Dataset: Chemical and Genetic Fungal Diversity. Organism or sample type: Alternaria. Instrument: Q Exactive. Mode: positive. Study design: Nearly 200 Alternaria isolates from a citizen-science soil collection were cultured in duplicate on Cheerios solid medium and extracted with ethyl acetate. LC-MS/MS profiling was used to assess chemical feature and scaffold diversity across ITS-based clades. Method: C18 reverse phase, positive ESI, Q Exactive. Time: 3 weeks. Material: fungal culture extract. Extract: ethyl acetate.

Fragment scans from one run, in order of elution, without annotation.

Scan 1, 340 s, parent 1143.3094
pico 153.066 intens. 0.04
pico 181.061 intens. 0.09
pico 183.055 intens. 0.04
pico 199.071 intens. 1.00
pico 200.075 intens. 0.03
pico 201.066 intens. 0.05
pico 232.099 intens. 0.15
pico 233.107 intens. 0.12
pico 254.092 intens. 0.07
pico 268.108 intens. 0.11
pico 286.118 intens. 0.07
pico 296.103 intens. 0.48
pico 297.106 intens. 0.04
pico 298.118 intens. 0.18
pico 314.113 intens. 0.34
pico 378.057 intens. 0.04
pico 413.160 intens. 0.26
pico 431.171 intens. 0.09
pico 495.115 intens. 0.08
pico 675.167 intens. 0.18
pico 693.178 intens. 0.05

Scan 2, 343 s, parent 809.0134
pico 155.045 intens. 0.67
pico 156.049 intens. 0.03
pico 181.061 intens. 0.05
pico 199.071 intens. 1.00
pico 200.075 intens. 0.05
pico 201.066 intens. 0.04
pico 226.097 intens. 0.04
pico 232.099 intens. 0.21
pico 233.107 intens. 0.45
pico 234.110 intens. 0.04
pico 243.091 intens. 0.03
pico 245.107 intens. 0.18
pico 252.077 intens. 0.04
pico 254.092 intens. 0.37
pico 255.095 intens. 0.04
pico 268.108 intens. 0.04
pico 270.087 intens. 0.07
pico 286.119 intens. 0.06
pico 294.988 intens. 0.05
pico 296.103 intens. 0.14
pico 314.113 intens. 0.22
pico 369.134 intens. 0.56
pico 370.138 intens. 0.09
pico 381.134 intens. 0.26
pico 382.138 intens. 0.04
pico 395.150 intens. 0.06
pico 398.136 intens. 0.04
pico 410.029 intens. 0.07
pico 412.153 intens. 0.03
pico 413.160 intens. 0.22
pico 414.163 intens. 0.04
pico 531.177 intens. 0.04
pico 549.188 intens. 0.09
pico 567.199 intens. 0.08
pico 663.114 intens. 0.29
pico 664.117 intens. 0.07

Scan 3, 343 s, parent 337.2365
pico 57.034 intens. 0.06
pico 67.054 intens. 0.07
pico 69.070 intens. 0.03
pico 71.049 intens. 0.21
pico 79.054 intens. 0.06
pico 81.070 intens. 0.19
pico 83.085 intens. 0.04
pico 93.070 intens. 0.09
pico 95.086 intens. 0.14
pico 105.070 intens. 0.06
pico 107.086 intens. 0.08
pico 109.101 intens. 0.09
pico 113.096 intens. 0.03
pico 119.086 intens. 0.06
pico 121.101 intens. 0.06
pico 123.080 intens. 0.04
pico 123.117 intens. 0.04
pico 125.096 intens. 0.03
pico 127.037 intens. 0.03
pico 129.054 intens. 0.04
pico 131.086 intens. 0.05
pico 133.101 intens. 0.10
pico 135.117 intens. 0.06
pico 147.117 intens. 0.08
pico 149.133 intens. 0.06
pico 157.101 intens. 0.04
pico 159.117 intens. 0.13
pico 161.132 intens. 0.04
pico 173.132 intens. 0.04
pico 175.148 intens. 0.06
pico 193.159 intens. 0.05
pico 227.180 intens. 0.06
pico 240.967 intens. 0.09
pico 245.190 intens. 0.09
pico 263.201 intens. 0.10
pico 337.235 intens. 1.00

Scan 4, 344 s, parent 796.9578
pico 114.019 intens. 0.03
pico 155.045 intens. 0.87
pico 156.049 intens. 0.03
pico 232.099 intens. 0.14
pico 233.107 intens. 0.43
pico 234.110 intens. 0.04
pico 252.077 intens. 0.14
pico 253.083 intens. 0.04
pico 254.092 intens. 0.09
pico 270.087 intens. 0.05
pico 300.113 intens. 0.03
pico 310.096 intens. 0.04
pico 326.092 intens. 0.08
pico 341.139 intens. 0.03
pico 369.134 intens. 1.00
pico 370.137 intens. 0.16
pico 505.162 intens. 0.04
pico 523.172 intens. 0.10
pico 651.060 intens. 0.17
pico 652.063 intens. 0.04

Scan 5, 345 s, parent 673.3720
pico 177.088 intens. 0.99
pico 178.092 intens. 0.04
pico 207.099 intens. 1.00
pico 208.102 intens. 0.05
pico 253.141 intens. 0.05
pico 283.151 intens. 0.56
pico 284.154 intens. 0.04
pico 301.162 intens. 0.09
pico 377.214 intens. 0.03

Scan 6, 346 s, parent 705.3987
pico 177.088 intens. 0.88
pico 178.092 intens. 0.03
pico 207.099 intens. 1.00
pico 208.102 intens. 0.04
pico 253.141 intens. 0.06
pico 269.135 intens. 0.04
pico 283.151 intens. 0.57
pico 284.154 intens. 0.04
pico 301.162 intens. 0.14
pico 329.194 intens. 0.03
pico 359.204 intens. 0.04
pico 377.214 intens. 0.07

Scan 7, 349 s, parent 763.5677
pico 125.057 intens. 0.03
pico 139.073 intens. 0.01
pico 153.088 intens. 0.02
pico 165.088 intens. 0.02
pico 167.105 intens. 0.01
pico 183.099 intens. 0.09
pico 195.135 intens. 0.03
pico 217.120 intens. 0.03
pico 225.146 intens. 0.01
pico 239.162 intens. 0.02
pico 269.172 intens. 0.12
pico 281.208 intens. 0.03
pico 285.182 intens. 0.13
pico 286.186 intens. 0.01
pico 311.219 intens. 0.03
pico 355.245 intens. 0.14
pico 356.249 intens. 0.01
pico 397.292 intens. 0.05
pico 441.318 intens. 0.16
pico 442.322 intens. 0.02
pico 467.371 intens. 0.01
pico 469.349 intens. 0.04
pico 483.365 intens. 0.04
pico 501.375 intens. 0.01
pico 527.391 intens. 0.10
pico 528.395 intens. 0.02
pico 537.412 intens. 0.01
pico 541.406 intens. 0.01
pico 595.455 intens. 0.02
pico 607.454 intens. 0.23
pico 608.458 intens. 0.06
pico 689.530 intens. 0.02
pico 731.540 intens. 0.02
pico 745.557 intens. 0.18
pico 746.561 intens. 0.06
pico 763.567 intens. 1.00

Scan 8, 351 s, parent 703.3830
pico 177.088 intens. 0.96
pico 178.092 intens. 0.04
pico 207.099 intens. 1.00
pico 208.102 intens. 0.05
pico 253.141 intens. 0.06
pico 269.136 intens. 0.04
pico 283.151 intens. 0.54
pico 284.154 intens. 0.05
pico 301.162 intens. 0.12
pico 329.193 intens. 0.03
pico 359.204 intens. 0.04
pico 377.214 intens. 0.07

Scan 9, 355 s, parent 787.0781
pico 86.060 intens. 0.04
pico 139.050 intens. 0.03
pico 153.066 intens. 0.04
pico 181.061 intens. 0.13
pico 184.073 intens. 0.09
pico 197.056 intens. 0.20
pico 199.071 intens. 1.00
pico 200.075 intens. 0.05
pico 232.099 intens. 0.26
pico 233.107 intens. 0.27
pico 252.077 intens. 0.06
pico 255.076 intens. 0.03
pico 256.108 intens. 0.04
pico 268.108 intens. 0.04
pico 270.087 intens. 0.03
pico 284.103 intens. 0.08
pico 294.087 intens. 0.15
pico 296.103 intens. 0.14
pico 298.119 intens. 0.11
pico 312.098 intens. 0.24
pico 314.113 intens. 0.07
pico 390.003 intens. 0.03
pico 408.014 intens. 0.12
pico 411.145 intens. 0.06
pico 413.160 intens. 0.11

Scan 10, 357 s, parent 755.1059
pico 86.060 intens. 0.03
pico 153.066 intens. 0.04
pico 181.061 intens. 0.11
pico 183.055 intens. 0.03
pico 197.056 intens. 0.29
pico 199.071 intens. 1.00
pico 200.075 intens. 0.04
pico 201.066 intens. 0.03
pico 232.099 intens. 0.35
pico 233.107 intens. 0.27
pico 252.077 intens. 0.03
pico 254.092 intens. 0.05
pico 268.108 intens. 0.08
pico 284.103 intens. 0.05
pico 286.119 intens. 0.04
pico 294.087 intens. 0.07
pico 296.103 intens. 0.27
pico 298.119 intens. 0.05
pico 312.098 intens. 0.14
pico 314.113 intens. 0.21
pico 378.057 intens. 0.03
pico 411.145 intens. 0.09
pico 412.150 intens. 0.03
pico 413.161 intens. 0.22
pico 414.163 intens. 0.04
pico 431.171 intens. 0.11
pico 495.116 intens. 0.05

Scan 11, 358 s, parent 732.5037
pico 60.045 intens. 0.53
pico 177.088 intens. 0.04
pico 207.099 intens. 0.04
pico 282.279 intens. 0.16
pico 300.290 intens. 0.18
pico 318.300 intens. 1.00
pico 319.303 intens. 0.12

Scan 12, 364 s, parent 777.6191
pico 72.081 intens. 0.01
pico 184.073 intens. 0.01
pico 245.107 intens. 0.03
pico 246.110 intens. 0.01
pico 251.162 intens. 0.01
pico 423.307 intens. 0.01
pico 495.058 intens. 0.01
pico 509.382 intens. 0.01
pico 521.381 intens. 0.01
pico 575.428 intens. 0.01
pico 689.488 intens. 0.01
pico 759.615 intens. 0.01
pico 760.614 intens. 0.01
pico 777.620 intens. 1.00

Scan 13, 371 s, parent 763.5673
pico 663.516 intens. 0.06
pico 675.515 intens. 1.00
pico 676.519 intens. 0.29
pico 703.547 intens. 0.08
pico 745.557 intens. 0.10
pico 746.561 intens. 0.03
pico 763.568 intens. 0.39

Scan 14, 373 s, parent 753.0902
pico 155.045 intens. 0.07
pico 197.056 intens. 1.00
pico 198.059 intens. 0.05
pico 232.099 intens. 0.62
pico 233.107 intens. 0.45
pico 234.110 intens. 0.04
pico 252.077 intens. 0.04
pico 284.103 intens. 0.08
pico 296.103 intens. 0.03
pico 312.098 intens. 0.27
pico 326.092 intens. 0.06
pico 376.042 intens. 0.05
pico 411.145 intens. 0.40
pico 412.148 intens. 0.07
pico 428.148 intens. 0.04
pico 429.155 intens. 0.07
pico 493.099 intens. 0.05
pico 671.136 intens. 0.04

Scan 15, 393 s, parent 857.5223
pico 83.010 intens. 0.02
pico 95.010 intens. 0.02
pico 96.018 intens. 0.02
pico 97.026 intens. 0.02
pico 111.006 intens. 0.01
pico 112.013 intens. 0.02
pico 113.021 intens. 0.06
pico 125.021 intens. 0.01
pico 126.029 intens. 0.02
pico 127.037 intens. 0.02
pico 128.044 intens. 0.01
pico 156.039 intens. 0.01
pico 157.047 intens. 0.03
pico 169.047 intens. 0.04
pico 185.042 intens. 0.07
pico 186.050 intens. 0.02
pico 201.037 intens. 0.18
pico 202.044 intens. 0.03
pico 203.052 intens. 0.02
pico 213.074 intens. 0.01
pico 230.076 intens. 0.07
pico 262.066 intens. 0.02
pico 291.229 intens. 0.01
pico 329.155 intens. 0.01
pico 427.230 intens. 0.06
pico 453.282 intens. 0.15
pico 454.287 intens. 0.04
pico 487.375 intens. 0.01
pico 551.355 intens. 0.06
pico 552.358 intens. 0.01
pico 649.427 intens. 0.16
pico 650.432 intens. 0.04
pico 661.461 intens. 0.01
pico 695.470 intens. 0.03
pico 696.471 intens. 0.01
pico 857.521 intens. 1.00

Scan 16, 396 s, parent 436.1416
pico 55.055 intens. 0.04
pico 83.049 intens. 0.04
pico 111.080 intens. 0.05
pico 251.070 intens. 0.05
pico 306.047 intens. 0.06
pico 307.096 intens. 0.12
pico 308.099 intens. 0.05
pico 321.107 intens. 0.03
pico 334.092 intens. 0.04
pico 335.086 intens. 1.00
pico 336.090 intens. 0.34
pico 336.134 intens. 0.06
pico 347.122 intens. 0.03
pico 373.101 intens. 0.07
pico 436.142 intens. 0.04

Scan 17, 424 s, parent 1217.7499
pico 86.060 intens. 0.07
pico 199.144 intens. 0.19
pico 227.139 intens. 0.26
pico 241.118 intens. 0.04
pico 255.133 intens. 0.35
pico 312.191 intens. 0.63
pico 313.194 intens. 0.05
pico 326.207 intens. 0.04
pico 340.222 intens. 0.04
pico 354.202 intens. 0.05
pico 368.217 intens. 0.40
pico 369.220 intens. 0.03
pico 411.259 intens. 0.14
pico 439.254 intens. 0.04
pico 453.270 intens. 1.00
pico 454.273 intens. 0.11
pico 496.312 intens. 0.07
pico 552.339 intens. 0.37
pico 553.341 intens. 0.05
pico 637.390 intens. 0.57
pico 638.393 intens. 0.10
pico 722.443 intens. 0.48
pico 723.446 intens. 0.09
pico 807.495 intens. 0.33
pico 808.498 intens. 0.08

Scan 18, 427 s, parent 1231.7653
pico 86.060 intens. 0.12
pico 199.144 intens. 0.26
pico 227.139 intens. 0.42
pico 255.134 intens. 0.76
pico 256.137 intens. 0.05
pico 312.191 intens. 0.59
pico 313.194 intens. 0.04
pico 326.207 intens. 0.46
pico 327.210 intens. 0.04
pico 340.222 intens. 0.09
pico 354.202 intens. 0.03
pico 368.217 intens. 0.82
pico 369.219 intens. 0.08
pico 411.259 intens. 0.14
pico 425.275 intens. 0.10
pico 453.270 intens. 1.00
pico 454.273 intens. 0.12
pico 467.286 intens. 0.74
pico 468.288 intens. 0.09
pico 496.312 intens. 0.07
pico 510.328 intens. 0.05
pico 552.339 intens. 0.37
pico 553.341 intens. 0.05
pico 566.354 intens. 0.22
pico 567.356 intens. 0.04
pico 637.390 intens. 0.58
pico 638.393 intens. 0.09
pico 651.406 intens. 0.39
pico 652.409 intens. 0.07
pico 722.443 intens. 0.50
pico 723.446 intens. 0.10
pico 736.458 intens. 0.38
pico 737.462 intens. 0.08
pico 821.511 intens. 0.57
pico 822.514 intens. 0.14

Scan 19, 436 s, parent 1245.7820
pico 86.060 intens. 0.09
pico 199.144 intens. 0.15
pico 227.139 intens. 0.26
pico 255.134 intens. 0.57
pico 256.137 intens. 0.03
pico 312.191 intens. 0.07
pico 326.207 intens. 0.54
pico 327.210 intens. 0.04
pico 340.222 intens. 0.07
pico 368.217 intens. 0.60
pico 369.219 intens. 0.05
pico 425.275 intens. 0.12
pico 453.270 intens. 0.10
pico 467.286 intens. 1.00
pico 468.288 intens. 0.11
pico 510.328 intens. 0.06
pico 566.354 intens. 0.30
pico 567.357 intens. 0.04
pico 651.406 intens. 0.51
pico 652.409 intens. 0.08
pico 665.422 intens. 0.04
pico 736.459 intens. 0.53
pico 737.462 intens. 0.08
pico 750.473 intens. 0.04
pico 821.510 intens. 0.03
pico 835.527 intens. 0.38
pico 836.528 intens. 0.07

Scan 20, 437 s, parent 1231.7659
pico 86.060 intens. 0.13
pico 142.086 intens. 0.03
pico 199.144 intens. 0.34
pico 227.139 intens. 0.45
pico 255.133 intens. 0.71
pico 256.137 intens. 0.04
pico 312.191 intens. 0.68
pico 313.194 intens. 0.06
pico 326.207 intens. 0.41
pico 327.210 intens. 0.03
pico 340.222 intens. 0.09
pico 368.217 intens. 0.74
pico 369.219 intens. 0.07
pico 383.265 intens. 0.03
pico 411.259 intens. 0.15
pico 425.275 intens. 0.08
pico 453.270 intens. 1.00
pico 454.272 intens. 0.12
pico 467.285 intens. 0.57
pico 468.288 intens. 0.07
pico 496.312 intens. 0.07
pico 510.328 intens. 0.04
pico 552.339 intens. 0.36
pico 553.341 intens. 0.05
pico 566.353 intens. 0.16
pico 637.390 intens. 0.54
pico 638.393 intens. 0.08
pico 651.406 intens. 0.27
pico 652.409 intens. 0.04
pico 722.443 intens. 0.47
pico 723.445 intens. 0.08
pico 736.458 intens. 0.25
pico 737.461 intens. 0.05
pico 821.511 intens. 0.50
pico 822.514 intens. 0.11

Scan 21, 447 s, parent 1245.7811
pico 86.060 intens. 0.11
pico 199.144 intens. 0.27
pico 227.138 intens. 0.30
pico 255.133 intens. 0.62
pico 256.136 intens. 0.04
pico 326.206 intens. 0.68
pico 327.210 intens. 0.06
pico 340.222 intens. 0.07
pico 368.217 intens. 0.58
pico 369.218 intens. 0.05
pico 425.275 intens. 0.14
pico 467.285 intens. 1.00
pico 468.288 intens. 0.12
pico 510.327 intens. 0.07
pico 566.353 intens. 0.27
pico 567.356 intens. 0.04
pico 651.405 intens. 0.42
pico 652.408 intens. 0.07
pico 736.458 intens. 0.44
pico 737.461 intens. 0.08
pico 835.526 intens. 0.31
pico 836.527 intens. 0.08

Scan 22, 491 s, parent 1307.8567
pico 156.138 intens. 0.17
pico 184.133 intens. 0.74
pico 199.144 intens. 0.30
pico 227.139 intens. 0.30
pico 242.149 intens. 0.07
pico 253.154 intens. 0.41
pico 255.170 intens. 1.00
pico 256.173 intens. 0.06
pico 271.165 intens. 0.21
pico 284.196 intens. 0.05
pico 298.212 intens. 0.05
pico 300.191 intens. 0.08
pico 324.227 intens. 0.06
pico 326.243 intens. 0.09
pico 340.222 intens. 0.10
pico 340.260 intens. 0.05
pico 352.222 intens. 0.32
pico 354.238 intens. 0.48
pico 366.238 intens. 0.18
pico 368.253 intens. 0.32
pico 370.233 intens. 0.26
pico 384.248 intens. 0.16
pico 385.245 intens. 0.05
pico 467.322 intens. 0.51
pico 468.280 intens. 0.15
pico 483.317 intens. 0.44
pico 484.320 intens. 0.06
pico 539.318 intens. 0.11
pico 552.375 intens. 0.52
pico 553.379 intens. 0.07
pico 555.312 intens. 0.05
pico 568.369 intens. 0.48
pico 569.372 intens. 0.07
pico 740.489 intens. 0.21
pico 756.483 intens. 0.23
pico 1106.680 intens. 0.07

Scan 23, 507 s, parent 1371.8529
pico 348.225 intens. 0.01
pico 461.309 intens. 0.03
pico 462.264 intens. 0.01
pico 488.320 intens. 0.02
pico 489.308 intens. 0.01
pico 546.362 intens. 0.03
pico 591.310 intens. 0.01
pico 658.389 intens. 0.03
pico 760.455 intens. 0.03
pico 761.458 intens. 0.01
pico 772.491 intens. 0.05
pico 773.496 intens. 0.01
pico 820.477 intens. 0.03
pico 845.509 intens. 0.01
pico 885.576 intens. 0.04
pico 886.582 intens. 0.01
pico 930.596 intens. 0.01
pico 956.611 intens. 0.01
pico 1013.634 intens. 0.03
pico 1014.631 intens. 0.01
pico 1082.658 intens. 0.01
pico 1142.678 intens. 0.02
pico 1143.685 intens. 0.01
pico 1209.760 intens. 0.03
pico 1210.761 intens. 0.01
pico 1269.779 intens. 0.03
pico 1270.782 intens. 0.01
pico 1311.827 intens. 0.10
pico 1312.831 intens. 0.03
pico 1353.846 intens. 0.01
pico 1371.851 intens. 1.00

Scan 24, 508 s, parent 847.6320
pico 81.070 intens. 0.08
pico 86.096 intens. 0.05
pico 187.148 intens. 0.04
pico 220.169 intens. 0.40
pico 314.211 intens. 0.04
pico 406.310 intens. 0.19
pico 424.320 intens. 1.00
pico 425.324 intens. 0.15

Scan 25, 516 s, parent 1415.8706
pico 364.219 intens. 0.01
pico 462.268 intens. 0.02
pico 463.288 intens. 0.02
pico 490.303 intens. 0.02
pico 531.287 intens. 0.01
pico 548.341 intens. 0.02
pico 633.355 intens. 0.01
pico 658.388 intens. 0.03
pico 743.439 intens. 0.01
pico 744.461 intens. 0.01
pico 756.461 intens. 0.01
pico 760.454 intens. 0.05
pico 774.470 intens. 0.04
pico 845.506 intens. 0.01
pico 862.522 intens. 0.04
pico 863.523 intens. 0.01
pico 869.541 intens. 0.01
pico 887.554 intens. 0.03
pico 932.576 intens. 0.01
pico 958.592 intens. 0.01
pico 1015.614 intens. 0.02
pico 1043.633 intens. 0.01
pico 1112.629 intens. 0.01
pico 1145.715 intens. 0.01
pico 1186.703 intens. 0.02
pico 1193.719 intens. 0.01
pico 1211.736 intens. 0.03
pico 1212.734 intens. 0.01
pico 1283.791 intens. 0.01
pico 1295.792 intens. 0.01
pico 1313.805 intens. 0.11
pico 1314.808 intens. 0.03
pico 1385.860 intens. 0.01
pico 1397.863 intens. 0.01
pico 1398.855 intens. 0.01
pico 1415.868 intens. 1.00

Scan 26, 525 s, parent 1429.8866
pico 378.235 intens. 0.01
pico 462.268 intens. 0.02
pico 477.303 intens. 0.02
pico 504.314 intens. 0.02
pico 562.355 intens. 0.02
pico 633.355 intens. 0.01
pico 658.388 intens. 0.03
pico 743.440 intens. 0.01
pico 758.471 intens. 0.01
pico 760.454 intens. 0.04
pico 761.459 intens. 0.01
pico 770.475 intens. 0.01
pico 788.485 intens. 0.04
pico 789.487 intens. 0.01
pico 845.504 intens. 0.01
pico 862.522 intens. 0.04
pico 883.563 intens. 0.01
pico 901.570 intens. 0.03
pico 946.589 intens. 0.01
pico 947.576 intens. 0.01
pico 972.607 intens. 0.01
pico 1029.630 intens. 0.02
pico 1057.651 intens. 0.01
pico 1126.652 intens. 0.01
pico 1159.727 intens. 0.01
pico 1200.721 intens. 0.02
pico 1225.751 intens. 0.03
pico 1226.749 intens. 0.01
pico 1297.814 intens. 0.01
pico 1309.808 intens. 0.01
pico 1327.822 intens. 0.12
pico 1328.825 intens. 0.03
pico 1399.877 intens. 0.01
pico 1411.872 intens. 0.01
pico 1412.859 intens. 0.01
pico 1429.883 intens. 1.00

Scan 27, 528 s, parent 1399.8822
pico 348.225 intens. 0.01
pico 447.293 intens. 0.03
pico 462.268 intens. 0.01
pico 474.305 intens. 0.02
pico 475.293 intens. 0.01
pico 532.347 intens. 0.03
pico 633.357 intens. 0.01
pico 658.389 intens. 0.03
pico 690.411 intens. 0.01
pico 743.435 intens. 0.01
pico 758.475 intens. 0.05
pico 759.477 intens. 0.01
pico 760.455 intens. 0.03
pico 761.460 intens. 0.01
pico 786.475 intens. 0.01
pico 845.507 intens. 0.01
pico 862.522 intens. 0.03
pico 863.529 intens. 0.01
pico 871.559 intens. 0.04
pico 872.563 intens. 0.01
pico 899.561 intens. 0.01
pico 916.582 intens. 0.01
pico 917.575 intens. 0.01
pico 942.597 intens. 0.01
pico 999.618 intens. 0.03
pico 1000.625 intens. 0.01
pico 1068.640 intens. 0.01
pico 1096.637 intens. 0.01
pico 1170.711 intens. 0.02
pico 1171.705 intens. 0.01
pico 1195.742 intens. 0.04
pico 1196.743 intens. 0.01
pico 1297.811 intens. 0.13
pico 1298.812 intens. 0.04
pico 1399.883 intens. 1.00

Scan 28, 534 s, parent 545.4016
pico 177.088 intens. 1.00
pico 178.092 intens. 0.03
pico 193.120 intens. 0.03
pico 207.099 intens. 0.55
pico 253.141 intens. 0.12
pico 283.151 intens. 0.15
pico 329.193 intens. 0.09
pico 437.323 intens. 0.05

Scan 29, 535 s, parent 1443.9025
pico 378.235 intens. 0.01
pico 462.267 intens. 0.02
pico 491.319 intens. 0.02
pico 518.330 intens. 0.02
pico 531.289 intens. 0.01
pico 576.371 intens. 0.02
pico 633.355 intens. 0.01
pico 658.387 intens. 0.03
pico 743.438 intens. 0.01
pico 760.454 intens. 0.04
pico 761.456 intens. 0.01
pico 784.491 intens. 0.01
pico 802.502 intens. 0.04
pico 845.504 intens. 0.01
pico 862.522 intens. 0.03
pico 897.574 intens. 0.01
pico 915.586 intens. 0.03
pico 916.588 intens. 0.01
pico 960.607 intens. 0.01
pico 969.607 intens. 0.01
pico 986.625 intens. 0.01
pico 1043.645 intens. 0.02
pico 1071.663 intens. 0.01
pico 1140.665 intens. 0.01
pico 1173.743 intens. 0.01
pico 1214.735 intens. 0.02
pico 1239.767 intens. 0.03
pico 1240.766 intens. 0.01
pico 1311.824 intens. 0.01
pico 1323.828 intens. 0.01
pico 1341.838 intens. 0.12
pico 1342.839 intens. 0.03
pico 1413.890 intens. 0.01
pico 1425.889 intens. 0.02
pico 1426.884 intens. 0.01
pico 1443.900 intens. 1.00

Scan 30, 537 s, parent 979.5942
pico 184.073 intens. 0.03
pico 203.052 intens. 0.01
pico 259.078 intens. 0.02
pico 306.279 intens. 0.05
pico 347.094 intens. 0.02
pico 365.105 intens. 0.05
pico 421.131 intens. 0.03
pico 537.303 intens. 0.35
pico 538.306 intens. 0.06
pico 575.502 intens. 0.02
pico 699.354 intens. 0.47
pico 700.357 intens. 0.09
pico 817.541 intens. 0.06
pico 818.545 intens. 0.01
pico 979.594 intens. 1.00
